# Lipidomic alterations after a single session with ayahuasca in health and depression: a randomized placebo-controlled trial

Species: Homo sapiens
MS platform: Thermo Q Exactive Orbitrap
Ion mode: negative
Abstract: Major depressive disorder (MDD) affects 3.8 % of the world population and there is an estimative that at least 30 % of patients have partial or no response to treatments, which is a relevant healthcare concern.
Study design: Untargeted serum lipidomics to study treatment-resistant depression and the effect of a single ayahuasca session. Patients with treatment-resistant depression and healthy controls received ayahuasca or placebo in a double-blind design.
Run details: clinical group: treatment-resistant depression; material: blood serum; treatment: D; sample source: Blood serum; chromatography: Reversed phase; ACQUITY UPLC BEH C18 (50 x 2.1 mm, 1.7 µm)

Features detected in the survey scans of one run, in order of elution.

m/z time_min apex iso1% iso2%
418.3255 3.74 9.8e4 - -
218.9633 3.74 9.3e4 - -
183.0046 3.74 8.6e4 - -
333.1554 3.74 6.9e4 - -
213.1134 3.75 6.6e4 - -
373.8975 3.77 3.0e5 - -
328.9589 3.77 3.0e5 - -
348.8755 3.77 2.5e5 - -
316.9250 3.77 8.1e4 - -
357.9747 3.77 6.8e4 - -
186.1136 3.78 1.0e5 - -
543.2969 3.78 9.3e4 - -
139.0231 3.78 7.9e4 - -
125.9000 3.79 1.2e5 - -
142.0121 3.79 8.3e4 - -
215.1652 3.79 7.2e4 - -
236.9531 3.80 1.4e5 - -
156.9514 3.80 8.6e4 - -
146.9612 3.80 8.6e4 - -
376.9437 3.80 7.9e4 - -
274.8794 3.82 7.5e4 - -
285.2071 3.83 7.8e4 - -
193.0870 3.83 6.8e4 - -
123.0564 3.84 6.9e4 - -
345.1553 3.85 7.2e4 - -
387.2024 3.85 6.7e4 - -
246.9941 3.86 7.4e4 - -
229.1078 3.88 7.0e4 - -
381.0327 3.88 6.7e4 - -
366.8859 3.89 3.4e5 - -
140.9720 3.89 1.2e5 - -
457.9981 3.89 8.4e4 - -
129.0194 3.89 8.4e4 - -
169.0170 3.89 7.0e4 - -
305.1607 3.89 6.7e4 - -
442.8665 3.91 1.5e5 - -
418.9130 3.91 7.8e4 - -
182.9886 3.91 6.8e4 - -
307.9931 3.93 2.9e5 - -
435.8610 3.93 1.0e5 - -
131.0614 3.93 7.0e4 - -
223.7982 3.94 9.7e4 - -
184.0979 3.94 7.0e4 - -
256.9580 3.95 7.5e4 - -
259.1187 3.95 7.1e4 - -
423.2610 3.96 7.8e4 - -
436.8583 3.96 7.1e4 - -
393.2679 3.96 6.8e4 - -
413.2220 3.97 4.1e5 22 -
141.0113 3.97 2.5e5 - -
125.9000 3.97 1.5e5 - -
419.2393 3.97 1.1e5 - -
173.1043 3.97 9.8e4 - -
512.8384 3.97 9.6e4 - -
241.1808 3.97 9.5e4 - -
305.2486 3.97 9.2e4 - -
323.2204 3.97 8.6e4 - -
225.1133 3.97 7.5e4 - -
429.1981 3.99 9.3e4 - -
495.2254 3.99 8.7e4 - -
201.0157 3.99 6.7e4 - -
467.3128 4.00 2.5e5 - -
572.8048 4.01 1.3e5 - -
146.9731 4.01 1.2e5 - -
212.9284 4.01 8.1e4 - -
412.8739 4.02 1.3e5 - -
314.8733 4.02 8.5e4 - -
358.9517 4.02 7.4e4 - -
117.0558 4.02 6.9e4 - -
381.3372 4.02 6.7e4 - -
248.0798 4.04 1.2e5 - -
470.8282 4.05 6.9e4 - -
114.9363 4.07 8.0e4 - -
146.9719 4.10 1.2e5 - -
352.9486 4.10 8.0e4 - -
327.1805 4.10 7.0e4 - -
406.9360 4.11 1.0e5 - -
332.8838 4.11 9.6e4 - -
141.0612 4.13 1.4e5 - -
155.1077 4.13 7.1e4 - -
147.0132 4.13 6.9e4 - -
140.9863 4.15 9.7e4 - -
175.0975 4.15 7.9e4 - -
396.1460 4.15 6.9e4 - -
142.9097 4.16 8.0e4 - -
259.1188 4.16 7.5e4 - -
246.9942 4.17 1.0e5 - -
216.9204 4.17 8.0e4 - -
127.9965 4.17 8.0e4 - -
227.0924 4.18 7.8e4 - -
274.8795 4.18 7.8e4 - -
179.0713 4.19 7.1e4 - -
375.1659 4.21 7.0e4 - -
283.1553 4.21 6.8e4 - -
146.9595 4.22 1.4e5 - -
429.2126 4.22 6.6e4 - -
385.9704 4.26 2.1e5 - -
125.9001 4.26 1.2e5 - -
468.8367 4.26 7.2e4 - -
283.1914 4.27 6.7e4 - -
376.8914 4.28 7.8e4 - -
389.1817 4.28 7.3e4 - -
231.0872 4.28 6.7e4 - -
472.9169 4.29 7.1e4 - -
127.8973 4.31 7.5e4 - -
125.9001 4.33 1.1e5 - -
358.9508 4.33 1.0e5 - -
355.0106 4.35 9.9e4 - -
313.1653 4.35 8.7e4 - -
534.8204 4.35 8.3e4 - -
225.1495 4.35 6.7e4 - -
188.9718 4.37 7.5e4 - -
131.0614 4.37 7.4e4 - -
331.2642 4.39 2.6e5 - -
122.0329 4.39 8.8e4 - -
410.1620 4.39 7.3e4 - -
197.1183 4.39 6.7e4 - -
221.8004 4.40 8.1e4 - -
287.0446 4.40 7.3e4 - -
418.3256 4.40 7.3e4 - -
521.2393 4.41 1.9e5 38 -
445.2555 4.41 1.9e5 - -
452.2779 4.41 1.1e5 - -
687.5417 4.41 1.1e5 - -
491.2455 4.41 9.3e4 - -
327.2539 4.41 7.6e4 - -
278.0006 4.43 2.9e5 - -
455.2138 4.43 2.4e5 - -
423.2601 4.43 1.2e5 - -
449.2761 4.43 1.1e5 - -
211.9314 4.43 9.2e4 - -
125.8999 4.43 8.9e4 - -
215.1651 4.43 7.4e4 - -
349.2359 4.44 9.5e4 - -
271.2280 4.44 9.5e4 - -
157.0356 4.44 7.1e4 - -
145.0982 4.44 7.0e4 - -
172.1061 4.44 7.0e4 - -
419.2834 4.45 1.6e5 - -
219.9991 4.45 7.2e4 - -
142.9097 4.45 7.1e4 - -
123.0564 4.45 7.0e4 - -
376.8915 4.46 1.0e5 - -
217.0903 4.46 9.4e4 - -
223.0280 4.46 7.0e4 - -
225.1134 4.46 6.9e4 - -
116.0798 4.46 6.7e4 - -
141.0627 4.49 1.1e5 - -
327.1806 4.49 8.5e4 - -
319.0335 4.49 8.1e4 - -
141.0261 4.49 7.5e4 - -
283.1915 4.49 6.7e4 - -
125.9001 4.50 1.2e5 - -
300.0809 4.50 1.1e5 - -
259.1188 4.50 8.5e4 - -
113.0245 4.50 7.8e4 - -
173.0454 4.51 8.6e4 - -
213.1134 4.52 8.3e4 - -
146.9719 4.54 1.5e5 - -
345.1555 4.54 1.0e5 - -
285.2071 4.54 8.2e4 - -
243.1601 4.55 8.9e4 - -
127.9965 4.55 7.4e4 - -
183.0048 4.56 8.0e4 - -
257.2397 4.56 7.9e4 - -
389.0765 4.57 7.9e4 - -
396.1463 4.59 7.3e4 - -
229.1443 4.59 6.9e4 - -
145.0870 4.60 9.3e4 - -
169.0169 4.60 7.4e4 - -
229.1078 4.60 6.8e4 - -
375.1660 4.61 6.9e4 - -
136.0165 4.61 6.9e4 - -
336.8938 4.62 9.2e4 - -
146.9728 4.64 1.4e5 - -
216.9197 4.64 1.0e5 - -
283.2560 4.64 7.2e4 - -
418.3258 4.64 7.2e4 - -
358.9462 4.64 6.8e4 - -
194.9399 4.65 7.0e4 - -
130.9922 4.66 1.7e5 - -
544.2864 4.66 8.2e4 - -
478.2939 4.66 7.9e4 - -
123.0564 4.67 7.0e4 - -
193.0870 4.67 6.9e4 - -
139.0230 4.67 6.7e4 - -
375.2752 4.70 1.3e5 - -
216.9887 4.70 1.1e5 - -
331.1763 4.70 7.4e4 - -
229.0446 4.70 7.2e4 - -
215.1652 4.71 8.3e4 - -
116.0798 4.71 7.6e4 - -
112.0016 4.72 7.4e4 - -
225.1133 4.73 9.4e4 - -
140.9732 4.75 1.2e5 - -
167.0713 4.75 1.0e5 - -
405.2129 4.77 6.7e4 - -
141.0115 4.78 2.7e5 - -
146.9598 4.78 1.4e5 - -
415.2333 4.78 6.9e4 - -
445.2434 4.78 6.8e4 - -
217.0894 4.80 1.2e5 - -
301.0776 4.80 7.9e4 - -
375.1663 4.80 7.5e4 - -
216.9888 4.81 1.3e5 - -
301.1656 4.81 1.0e5 - -
307.2643 4.82 3.0e5 19 -
434.9321 4.82 1.1e5 - -
418.9673 4.82 8.5e4 - -
149.0607 4.82 8.1e4 - -
327.2539 4.82 7.8e4 - -
547.3110 4.82 7.3e4 - -
452.0723 4.82 6.7e4 - -
194.9399 4.82 6.6e4 - -
241.1808 4.83 9.8e4 - -
125.9000 4.83 8.8e4 - -
526.3148 4.83 8.8e4 - -
225.1135 4.83 8.5e4 - -
544.2863 4.83 7.2e4 - -
358.9509 4.83 7.2e4 - -
332.8837 4.83 6.8e4 - -
148.9701 4.84 3.0e5 - -
141.0113 4.84 2.4e5 - -
249.1497 4.84 8.9e4 - -
189.0073 4.84 7.3e4 - -
490.2498 4.86 7.8e4 - -
139.0765 4.86 7.0e4 - -
147.9701 4.86 6.8e4 - -
146.9193 4.88 6.8e4 - -
817.5792 4.89 1.2e5 - -
141.0628 4.89 1.1e5 - -
626.3461 4.89 1.1e5 - -
259.1552 4.89 9.0e4 - -
301.1656 4.89 7.8e4 - -
153.0920 4.89 7.0e4 - -
125.8998 4.91 8.4e4 - -
407.2651 4.91 8.4e4 - -
175.0975 4.91 7.4e4 - -
286.9509 4.91 7.3e4 - -
627.3483 4.92 8.1e4 - -
389.0765 4.92 7.1e4 - -
216.9882 4.93 1.1e5 - -
140.9722 4.94 1.4e5 - -
172.1060 4.94 7.2e4 - -
118.0411 4.96 1.3e5 - -
572.8047 4.96 8.2e4 - -
117.0558 4.96 7.3e4 - -
141.0113 4.97 2.7e5 - -
131.0614 4.97 8.4e4 - -
176.9809 4.97 7.9e4 - -
550.8400 4.97 7.7e4 - -
224.0232 4.98 8.4e4 - -
413.2204 4.98 6.9e4 - -
418.9130 4.99 1.0e5 - -
223.0282 4.99 6.8e4 - -
197.9631 5.01 1.8e5 - -
567.2247 5.01 1.0e5 - -
389.1817 5.01 7.9e4 - -
231.0874 5.01 7.7e4 - -
431.2284 5.01 7.3e4 - -
297.2798 5.01 7.2e4 - -
213.0154 5.01 6.8e4 - -
816.5766 5.02 2.8e5 - -
541.3230 5.02 7.9e4 - -
418.3255 5.02 6.8e4 - -
303.1453 5.02 6.7e4 - -
375.2935 5.02 6.7e4 - -
276.9313 5.03 1.0e5 - -
271.1189 5.03 9.1e4 - -
864.5754 5.03 7.9e4 - -
142.9097 5.03 7.1e4 - -
371.1708 5.03 6.8e4 - -
249.1495 5.03 6.6e4 - -
140.9735 5.04 1.1e5 - -
216.9204 5.04 1.1e5 - -
142.0121 5.04 8.9e4 - -
424.8562 5.04 8.4e4 - -
624.2363 5.05 9.2e4 - -
129.0194 5.05 7.5e4 - -
141.0611 5.07 1.4e5 - -
111.0200 5.08 8.4e4 - -
553.3346 5.08 7.4e4 - -
125.9000 5.09 1.2e5 - -
452.0727 5.09 8.0e4 - -
391.3059 5.09 7.2e4 - -
301.0775 5.10 7.2e4 - -
552.3305 5.12 1.8e5 - -
319.0338 5.12 7.2e4 - -
146.9597 5.13 1.3e5 - -
578.3463 5.13 1.0e5 - -
299.1498 5.13 9.5e4 - -
183.0047 5.13 9.2e4 - -
178.1237 5.13 6.6e4 - -
333.1556 5.14 8.0e4 - -
231.0872 5.14 7.0e4 - -
216.9854 5.14 7.0e4 - -
300.2626 5.15 8.1e4 - -
331.1760 5.15 7.8e4 - -
494.3409 5.15 7.4e4 - -
211.9314 5.15 7.0e4 - -
224.0232 5.17 8.1e4 - -
149.0607 5.18 8.7e4 - -
283.1917 5.18 8.0e4 - -
345.1920 5.18 7.6e4 - -
476.9848 5.19 1.1e5 - -
411.1614 5.19 7.0e4 - -
221.9994 5.20 8.8e4 - -
189.0073 5.20 7.5e4 - -
218.9632 5.20 7.2e4 - -
418.9674 5.20 7.1e4 - -
157.9942 5.21 6.6e4 - -
375.2753 5.23 2.2e5 - -
140.9734 5.23 1.2e5 - -
396.9828 5.23 1.2e5 - -
291.0078 5.23 6.6e4 - -
269.0131 5.24 1.1e5 - -
146.9184 5.24 7.3e4 - -
146.9597 5.25 1.3e5 - -
141.0243 5.25 1.3e5 - -
295.2642 5.25 1.2e5 - -
125.9002 5.25 1.0e5 - -
227.0924 5.25 8.4e4 - -
375.2934 5.26 1.1e5 - -
194.9280 5.26 9.3e4 - -
116.0799 5.26 7.4e4 - -
435.8608 5.28 8.1e4 - -
217.0871 5.29 1.3e5 - -
548.2577 5.29 1.1e5 - -
378.0587 5.29 6.8e4 - -
257.1761 5.29 6.7e4 - -
216.9201 5.30 1.0e5 - -
186.1136 5.30 8.9e4 - -
344.9989 5.31 9.2e4 - -
391.3159 5.31 7.6e4 - -
624.2358 5.31 7.3e4 - -
225.1133 5.33 8.1e4 - -
237.9505 5.33 7.1e4 - -
253.1444 5.33 6.7e4 - -
131.0614 5.34 1.2e5 - -
142.9098 5.34 7.6e4 - -
145.0870 5.34 7.2e4 - -
431.2285 5.34 7.1e4 - -
301.1657 5.34 7.0e4 - -
597.2175 5.35 1.0e5 - -
297.2798 5.35 7.9e4 - -
216.9171 5.36 1.3e5 - -
141.0123 5.39 2.0e5 - -
112.0016 5.39 7.8e4 - -
123.0564 5.39 7.8e4 - -
252.9788 5.41 1.9e5 - -
467.2862 5.41 1.9e5 - -
407.2655 5.41 7.8e4 - -
591.2797 5.42 3.9e5 - -
491.2445 5.42 2.9e5 - -
507.3539 5.42 2.6e5 - -
141.0114 5.42 2.6e5 - -
490.2500 5.42 2.4e5 - -
304.9641 5.42 1.7e5 - -
340.2032 5.42 1.6e5 - -
492.2471 5.42 1.6e5 - -
369.3012 5.42 1.3e5 - -
483.2629 5.42 1.3e5 - -
157.0506 5.42 1.1e5 - -
313.1653 5.42 1.1e5 - -
378.0587 5.42 1.0e5 - -
126.9872 5.42 9.9e4 - -
378.9851 5.42 9.9e4 - -
479.3235 5.42 9.9e4 - -
689.5573 5.42 8.9e4 - -
361.1872 5.42 8.2e4 - -
402.9955 5.42 7.5e4 - -
415.2335 5.42 7.4e4 - -
285.1344 5.42 6.6e4 - -
513.3022 5.44 3.7e5 51 49
389.4973 5.44 2.9e5 27 -
593.2770 5.44 2.2e5 - -
389.0781 5.44 1.9e5 - -
265.1479 5.44 1.8e5 - -
337.2362 5.44 1.4e5 - -
141.0621 5.44 1.4e5 - -
547.3113 5.44 1.4e5 - -
282.9712 5.44 1.4e5 - -
169.0168 5.44 1.2e5 - -
412.9806 5.44 1.1e5 - -
257.1031 5.44 1.1e5 - -
531.2844 5.44 1.0e5 - -
431.0297 5.44 1.0e5 - -
246.9943 5.44 1.0e5 - -
483.3095 5.44 9.8e4 - -
202.9970 5.44 9.5e4 - -
213.1134 5.44 9.0e4 - -
116.0798 5.44 8.7e4 - -
285.2709 5.44 8.6e4 - -
183.0330 5.44 8.5e4 - -
229.0446 5.44 7.9e4 - -
215.1652 5.44 7.4e4 - -
169.0507 5.44 7.4e4 - -
392.2655 5.45 2.7e5 37 -
471.2815 5.45 2.1e5 - -
496.3134 5.45 1.9e5 - -
